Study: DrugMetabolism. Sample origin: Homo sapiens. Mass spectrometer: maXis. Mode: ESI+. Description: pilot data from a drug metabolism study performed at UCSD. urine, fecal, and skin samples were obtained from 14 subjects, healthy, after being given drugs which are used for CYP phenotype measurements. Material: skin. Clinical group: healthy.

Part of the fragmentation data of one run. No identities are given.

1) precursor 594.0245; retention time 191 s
mz: 89.058 117.090 133.086 137.056 146.090 155.101 168.102 177.111 181.048 191.066 199.127 232.114 243.151 307.138 309.191 319.156 323.128 337.107 338.109 367.153 367.199 375.075 385.134 397.202 582.589 591.049 591.337 592.315
INTENSITY: 67 30 67 30 40 48 43 98 49 55 32 32 44 35 68 38 30 100 60 36 31 33 63 36 39 32 83 59

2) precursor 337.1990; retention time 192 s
mz: 120.064 125.059 127.108 151.110 161.057 167.105 169.084 175.122 189.038 191.115 195.102 212.171 253.156 255.068 273.787 281.008 286.081 293.175 299.123 302.136 302.189 303.198 318.183 321.157 321.182 335.182 335.219 337.199
INTENSITY: 3 6 3 4 4 3 3 3 4 5 3 3 4 3 4 3 4 3 3 3 3 5 3 3 3 38 3 100

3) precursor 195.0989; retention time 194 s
mz: 93.060 109.064 116.926 131.972 135.040 135.081 149.131 150.094 151.095 156.060 178.130 179.115 189.051 195.099
INTENSITY: 6 6 5 4 5 7 6 6 10 6 5 6 9 100

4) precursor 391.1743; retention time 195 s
mz: 85.050 125.092 129.088 149.071 149.097 151.078 157.096 208.126 211.136 217.141 227.131 231.120 233.073 233.125 235.082 245.137 262.103 317.164 355.206 371.156 371.993 373.222 374.225 375.235 381.073 389.153 389.194 391.171
INTENSITY: 2 4 3 2 2 3 2 2 2 4 5 2 3 2 2 4 2 2 6 2 3 17 7 3 2 6 10 100

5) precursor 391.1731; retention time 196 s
mz: 105.031 137.100 147.081 149.094 155.106 165.126 167.064 171.098 192.072 222.148 231.125 233.063 233.152 234.092 245.136 262.117 269.138 275.192 319.166 321.041 324.064 355.209 357.239 373.221 389.155 389.206 389.244 391.173
INTENSITY: 6 7 8 13 9 8 11 8 7 6 8 6 8 8 15 9 22 7 7 7 8 11 15 7 24 12 16 100

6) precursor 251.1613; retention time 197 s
mz: 105.029 113.021 122.057 133.063 137.032 139.111 172.987 175.074 177.084 180.081 192.092 196.123 207.089 211.104 213.031 215.102 216.105 220.103 232.096 233.081 233.127 233.153 235.043 235.131 238.105 249.123 251.161
INTENSITY: 4 3 3 4 4 5 5 4 4 5 3 4 2 3 3 3 3 5 3 3 3 13 3 3 5 2 100

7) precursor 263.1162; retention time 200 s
mz: 99.041 139.029 149.144 244.995 261.111 263.116
INTENSITY: 3 2 2 2 100 23

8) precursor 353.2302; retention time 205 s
mz: 83.043 101.057 115.032 116.051 118.090 139.036 165.049 168.107 173.091 175.146 189.091 189.132 197.011 209.114 224.121 225.115 234.104 235.127 246.075 252.155 254.995 259.116 275.081 289.195 304.119 313.098 351.214 353.231
INTENSITY: 2 2 2 3 2 2 3 3 2 2 2 2 2 3 2 2 2 3 2 2 2 2 2 3 2 3 22 100

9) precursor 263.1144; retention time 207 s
mz: 253.017 261.109 263.115
INTENSITY: 3 100 27

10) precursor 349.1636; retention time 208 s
mz: 124.036 139.028 145.111 149.057 149.096 180.866 181.050 181.123 182.053 189.088 192.075 197.010 211.127 217.027 226.071 233.073 244.084 269.100 274.127 297.104 304.668 329.178 329.197 332.194 347.147 347.185 347.223 349.164
INTENSITY: 2 2 2 4 2 2 3 2 4 2 2 2 3 2 2 4 4 2 3 3 2 2 2 3 21 7 7 100

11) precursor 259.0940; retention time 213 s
mz: 258.104 259.042 259.094
INTENSITY: 1 1 100

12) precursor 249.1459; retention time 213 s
mz: 99.075 118.043 123.077 131.077 134.995 148.117 153.132 161.129 163.034 164.076 171.051 171.066 179.035 188.066 189.089 191.083 191.144 204.138 205.012 206.054 224.097 231.085 233.086 239.145 249.148
INTENSITY: 4 6 8 7 5 8 8 5 6 10 7 6 7 9 6 5 4 7 4 8 5 5 5 5 100

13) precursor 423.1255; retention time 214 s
mz: 86.086 139.030 139.112 149.060 156.004 163.074 195.174 207.102 225.095 234.167 235.146 239.142 244.145 247.101 252.153 259.099 261.116 285.020 286.028 287.015 288.148 294.145 299.230 313.165 347.183 421.215 421.258 423.127
INTENSITY: 10 10 16 15 14 10 11 15 10 14 13 10 10 12 10 10 12 100 10 26 14 12 10 12 14 39 97 47

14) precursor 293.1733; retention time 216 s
mz: 97.059 109.093 123.038 149.058 152.114 153.088 155.108 163.103 178.090 179.144 181.128 183.100 184.153 191.995 201.102 209.111 212.101 218.112 235.104 235.128 259.196 265.164 268.164 275.201 277.214 291.155 291.211 293.172
INTENSITY: 8 8 22 8 8 10 8 11 8 11 11 20 10 9 13 11 8 9 17 13 9 11 11 10 25 26 15 100

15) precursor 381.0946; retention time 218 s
mz: 81.067 99.038 135.109 147.072 149.056 159.116 165.111 167.144 175.106 182.152 193.083 233.003 233.079 240.163 244.181 260.212 278.176 281.129 291.135 295.115 301.110 305.026 337.999 348.270 366.258 379.210 379.244 381.096
INTENSITY: 3 3 3 3 5 5 4 3 3 3 3 3 29 3 3 4 3 3 3 3 4 3 3 3 3 10 3 100

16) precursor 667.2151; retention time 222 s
mz: 131.083 169.100 227.145 263.206 277.215 287.167 335.217 337.105 338.107 340.836 351.188 351.208 353.100 354.104 355.109 369.158 387.205 429.191 489.220 521.252 527.254 549.227 550.235 556.280 609.246 610.243 663.402 665.356
INTENSITY: 4 5 14 4 3 3 4 40 11 3 3 3 100 24 6 3 4 3 6 4 5 8 3 4 11 5 3 6

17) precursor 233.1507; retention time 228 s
mz: 81.070 151.005 161.076 175.025 179.016 197.034 211.041 212.990 231.244 233.150
INTENSITY: 16 18 11 20 21 14 19 12 11 100

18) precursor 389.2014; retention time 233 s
mz: 105.034 121.099 135.018 140.003 154.000 154.021 163.008 182.035 191.039 210.065 211.068 219.078 238.096 239.097 263.004 265.065 266.129 273.089 279.229 285.103 306.995 313.198 329.150 333.110 363.060 364.067 369.167 387.214
INTENSITY: 6 6 9 12 10 7 26 29 11 26 6 8 55 7 6 8 100 6 7 7 6 9 25 21 18 7 6 9

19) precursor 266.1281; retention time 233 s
mz: 85.057 89.019 109.061 140.002 145.098 154.005 154.176 154.193 159.070 163.007 172.975 182.032 183.031 191.036 191.175 201.039 209.072 210.042 210.068 219.051 221.064 235.078 237.052 238.098 246.122 247.044 249.163 251.177
INTENSITY: 29 25 28 88 34 95 24 23 24 84 45 66 50 47 31 29 31 41 95 53 24 25 25 100 24 33 27 25

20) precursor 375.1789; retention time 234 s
mz: 117.087 142.075 149.060 165.095 166.160 173.104 197.000 208.057 219.079 231.140 267.052 269.128 301.184 308.110 319.199 319.233 321.654 331.089 337.151 337.199 337.673 338.175 342.192 353.136 373.129 373.236 373.285 375.178
INTENSITY: 2 2 7 2 2 2 2 2 2 2 2 2 2 2 2 2 2 2 2 2 2 2 2 2 13 3 3 100

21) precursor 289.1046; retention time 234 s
mz: 95.082 111.108 113.055 135.077 157.050 159.032 159.117 175.106 176.146 179.070 187.134 199.149 201.050 203.105 204.114 205.079 221.063 233.150 237.165 240.117 242.244 243.127 253.257 258.174 265.087 282.149 287.276 289.106
INTENSITY: 8 5 8 7 8 14 7 8 8 12 6 8 10 7 6 9 9 6 6 7 6 8 9 5 8 10 7 100

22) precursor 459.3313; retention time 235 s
mz: 81.067 85.106 119.089 143.110 149.061 153.119 181.084 203.098 233.079 248.126 249.104 253.175 263.126 279.130 279.194 285.101 296.189 307.212 329.722 365.151 397.151 404.056 456.305 456.724 457.212 457.261 457.327 459.328
INTENSITY: 4 4 3 4 5 3 3 3 5 4 4 4 4 4 4 4 4 4 4 4 3 4 4 3 4 7 7 100

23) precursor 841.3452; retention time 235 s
mz: 81.029 129.062 166.081 175.107 221.131 233.137 279.170 339.196 340.217 399.221 481.213 541.226 541.271 601.265 602.255 631.990 661.282 662.283 721.302 722.303 734.159 781.328 782.331 783.324 837.521 838.469 839.459 841.345
INTENSITY: 1 1 1 1 1 1 1 2 1 1 1 1 1 1 1 1 2 1 7 2 1 18 6 2 1 1 1 100

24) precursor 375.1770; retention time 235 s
mz: 95.082 109.061 122.100 123.079 139.109 149.058 179.099 183.115 191.071 233.082 249.112 255.028 261.121 263.104 268.207 271.131 297.143 300.083 301.123 337.169 338.679 352.192 368.173 373.123 373.160 373.199 373.235 375.177
INTENSITY: 2 3 2 3 2 12 2 3 2 2 2 2 4 3 2 2 2 3 2 2 2 4 2 4 10 3 2 100

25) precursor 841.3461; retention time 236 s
mz: 119.088 179.087 193.099 221.133 222.143 279.172 281.164 339.198 340.203 481.222 541.242 601.259 661.273 662.289 721.306 722.303 723.298 781.324 782.331 783.329 823.451 838.459 839.348 839.402 839.482 841.346
INTENSITY: 1 1 1 1 1 1 1 1 1 1 1 2 1 1 4 2 1 13 7 2 1 1 1 1 1 100

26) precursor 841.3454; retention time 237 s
mz: 167.076 181.099 221.132 279.179 339.194 399.216 421.197 520.268 541.247 601.260 661.286 662.279 700.325 721.302 722.307 723.316 781.327 782.329 783.329 839.312 841.346
INTENSITY: 1 1 2 1 1 1 1 1 2 1 2 1 1 4 2 1 13 5 2 1 100

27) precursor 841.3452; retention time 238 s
mz: 167.085 179.080 191.087 261.164 275.164 279.175 339.194 369.188 399.217 400.221 465.285 477.251 481.219 525.309 541.240 542.247 601.259 661.286 662.287 721.303 722.311 781.323 782.327 783.327 837.448 839.396 839.470 841.344
INTENSITY: 1 1 1 1 1 2 1 1 1 1 1 1 1 1 2 1 2 4 1 7 2 13 7 2 1 1 1 100

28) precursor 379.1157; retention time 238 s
mz: 85.096 101.057 107.082 127.070 133.069 133.093 139.054 142.056 155.105 165.133 167.107 176.078 185.134 195.145 207.154 215.179 243.142 259.134 275.190 305.168 327.147 331.168 356.930 357.701 361.236 377.207 377.262 379.117
INTENSITY: 2 2 3 2 2 3 2 2 2 2 3 2 2 4 2 2 2 2 2 2 2 2 2 2 3 5 5 100

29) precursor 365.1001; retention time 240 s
mz: 105.028 135.018 149.062 149.124 153.051 157.100 165.119 180.987 209.120 211.093 225.113 231.122 237.050 249.147 251.158 277.186 277.219 293.226 306.191 309.169 311.130 317.223 325.168 328.205 348.256 363.215 363.257 365.100
INTENSITY: 1 1 1 1 1 1 1 5 1 1 1 1 1 1 1 1 1 1 1 1 1 1 1 1 1 3 2 100

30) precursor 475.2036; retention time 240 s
mz: 89.055 117.089 137.097 149.022 149.058 163.073 164.077 173.131 193.089 213.042 223.090 239.124 257.100 261.119 275.126 295.113 341.107 355.164 356.166 361.126 415.186 416.188 419.139 472.234 472.269 472.762 473.243 473.291
INTENSITY: 17 8 10 45 29 100 13 11 13 9 14 8 18 21 11 16 12 16 10 14 25 12 9 8 17 10 10 23

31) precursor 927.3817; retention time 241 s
mz: 193.103 247.147 268.264 305.192 365.209 366.213 371.325 425.233 437.199 507.235 509.221 567.258 568.259 627.283 628.282 687.289 747.305 807.341 808.343 809.353 867.257 867.359 868.365 869.363 870.351 923.409 925.415 927.382
INTENSITY: 1 1 3 2 1 1 2 2 1 1 1 2 1 1 1 1 2 6 2 1 1 16 6 4 1 1 1 100

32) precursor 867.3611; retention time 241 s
mz: 144.087 166.102 268.262 283.156 305.189 371.329 372.327 393.308 425.228 437.190 449.232 453.166 453.197 539.356 554.275 555.287 574.429 627.275 675.879 688.308 747.317 748.322 807.339 808.345 809.318 863.533 865.434 867.361
INTENSITY: 1 2 5 1 2 4 1 3 2 3 2 2 1 2 2 1 1 4 1 2 6 2 16 8 2 2 1 100

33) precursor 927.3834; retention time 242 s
mz: 195.114 268.262 305.189 365.213 371.323 372.317 425.234 437.186 485.256 627.281 687.304 747.319 748.317 807.336 808.352 867.363 868.368 869.364 927.382
INTENSITY: 1 2 1 1 1 1 1 1 1 1 2 1 1 4 1 15 4 2 100

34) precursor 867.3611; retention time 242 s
mz: 181.098 268.264 305.189 351.190 365.201 371.327 392.256 396.235 417.158 427.253 437.199 453.188 627.284 628.292 688.302 747.308 748.319 749.320 807.337 808.352 809.340 828.339 852.479 864.418 864.463 864.498 865.004 867.360
INTENSITY: 2 7 2 2 2 4 2 2 2 2 2 2 3 2 2 3 2 2 14 3 2 2 2 2 2 3 2 100

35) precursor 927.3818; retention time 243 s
mz: 195.115 205.102 227.137 231.113 247.150 268.267 305.193 365.216 425.229 426.235 447.212 567.244 582.498 614.319 628.283 687.294 698.153 747.325 786.362 807.343 808.347 809.350 867.360 868.363 869.366 923.416 925.373 927.381
INTENSITY: 1 1 1 1 1 1 1 1 2 1 1 1 1 1 1 1 1 3 1 5 2 1 18 5 2 1 1 100

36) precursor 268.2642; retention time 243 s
mz: 81.054 83.080 93.066 125.093 135.110 142.022 147.114 149.107 151.111 178.055 178.171 180.969 190.053 209.117 211.205 219.153 220.105 225.095 231.169 233.154 233.192 241.016 243.085 249.154 249.182 251.109 251.199 268.266
INTENSITY: 2 3 3 12 4 3 3 3 2 3 4 2 2 2 5 3 3 2 2 2 3 2 2 4 4 3 3 100

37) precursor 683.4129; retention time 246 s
mz: 97.085 216.122 227.126 261.165 283.147 285.025 323.183 337.138 341.182 365.150 366.134 367.209 371.185 387.152 389.187 453.250 465.244 613.340 627.424 677.280 679.459 680.372 680.465 681.336 681.397 681.466 681.911 683.412
INTENSITY: 2 2 2 2 2 2 3 2 2 2 2 2 3 2 5 2 2 2 2 2 27 2 68 3 3 24 2 100

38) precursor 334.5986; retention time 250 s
mz: 105.031 106.033 149.058 150.061 151.063 160.990 179.001 197.011 215.021 249.043 267.054 273.080 285.063
INTENSITY: 26 2 100 42 5 3 5 10 5 2 6 4 4

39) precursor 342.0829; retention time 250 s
mz: 105.031 106.031 149.058 150.060 163.075 182.973 196.952 200.982 212.984 213.986 221.000 239.000 263.021 265.018 266.008 267.019 281.035 283.027 284.028 285.029 325.019 340.111 342.082
INTENSITY: 95 5 100 8 18 6 2 5 6 2 2 22 4 17 3 5 8 84 11 4 2 14 23

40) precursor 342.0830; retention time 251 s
mz: 105.030 106.033 149.058 150.060 163.073 182.973 194.976 200.982 208.989 212.986 220.991 238.998 240.005 263.022 265.013 266.011 267.004 281.032 282.037 283.027 283.990 284.028 285.026 286.021 323.266 339.109 340.116 342.083
INTENSITY: 75 9 100 12 18 4 2 3 2 3 2 11 4 2 16 4 7 7 5 73 3 5 7 2 3 2 9 18

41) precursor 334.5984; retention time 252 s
mz: 105.030 106.035 149.058 150.060 151.063 160.990 178.999 197.012 215.022 249.043 267.054 273.075 285.065
INTENSITY: 24 4 100 40 4 4 8 9 6 3 6 2 6

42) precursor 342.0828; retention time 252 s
mz: 105.030 149.057 150.061 163.074 182.974 194.968 195.014 196.952 200.983 210.986 212.982 220.987 237.001 238.999 240.234 258.019 265.018 267.010 281.030 283.028 284.029 285.031 289.030 339.113 340.112 342.081
INTENSITY: 91 100 16 15 4 2 2 4 7 2 8 5 3 12 2 2 34 2 9 85 9 13 2 3 10 12

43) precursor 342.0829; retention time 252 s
mz: 105.029 106.033 149.058 150.060 163.072 179.140 194.973 196.975 200.983 212.983 220.987 238.998 240.001 265.016 266.017 267.014 281.027 283.026 284.027 285.026 340.109 342.081
INTENSITY: 93 4 98 7 18 3 2 2 9 4 4 11 4 28 3 5 5 100 14 6 9 22

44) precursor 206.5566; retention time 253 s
mz: 95.087 105.030 106.027 107.081 159.124 160.993 175.036 180.004 182.970 195.052 197.007 197.025 198.073 201.041
INTENSITY: 6 100 5 5 5 12 5 5 3 10 11 7 7 3

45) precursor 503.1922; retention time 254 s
mz: 105.030 149.058 150.062 193.087 194.088 293.103 334.095 337.131
INTENSITY: 5 100 12 22 4 6 3 8

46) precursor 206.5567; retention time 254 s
mz: 105.030 105.064 121.055 125.075 142.091 144.992 179.003 180.052 185.063 187.118 195.054 195.987 196.960 197.009 200.985
INTENSITY: 100 9 6 7 6 9 13 8 11 9 9 11 12 7 6

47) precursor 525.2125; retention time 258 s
mz: 146.085 147.046 149.063 157.085 163.080 164.071 177.113 221.143 243.095 261.111 262.112 262.999 281.174 305.098 321.236 367.153 403.171 404.180 409.122 410.126 473.356 505.352 507.371 522.341 523.182 523.310 523.353 525.210
INTENSITY: 1 2 3 2 2 1 1 1 1 5 2 1 1 10 1 1 2 1 7 2 1 2 1 2 1 2 2 100

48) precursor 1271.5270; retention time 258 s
mz: 589.387 830.392 933.588 971.420 1018.958 1031.435 1032.433 1091.448 1091.482 1092.463 1146.413 1151.467 1151.506 1152.496 1211.512 1212.512 1213.495 1214.512 1260.043 1267.571 1268.532 1271.528
INTENSITY: 1 1 1 1 1 1 1 1 1 1 1 1 1 2 4 3 2 1 1 1 1 100

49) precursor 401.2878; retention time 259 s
mz: 81.064 149.056 163.073 164.101 169.045 203.148 213.171 215.023 224.045 229.070 244.081 252.997 289.048 304.154 345.155 355.140 381.219 382.241 382.930 383.261 384.681 386.270 399.073 399.126 399.229 399.252 399.310 401.287
INTENSITY: 1 1 1 1 1 1 1 1 1 2 1 1 1 1 1 1 1 1 1 1 1 1 1 1 1 1 2 100

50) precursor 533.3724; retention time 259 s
mz: 81.032 85.098 89.055 119.083 175.104 177.111 187.143 262.130 291.192 293.247 337.104 338.104 348.116 415.266 420.751 431.701 454.714 457.297 494.418 516.295 517.320 530.356 531.201 531.276 531.323 531.365 531.426 533.370
INTENSITY: 1 1 2 1 1 1 1 1 1 1 2 2 1 1 1 1 1 1 1 1 1 2 1 1 5 15 1 100

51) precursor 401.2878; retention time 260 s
mz: 149.054 229.072 229.126 271.078 289.065 345.143 345.182 391.285 399.156 399.276 401.287
INTENSITY: 1 1 1 1 1 3 1 1 1 1 100
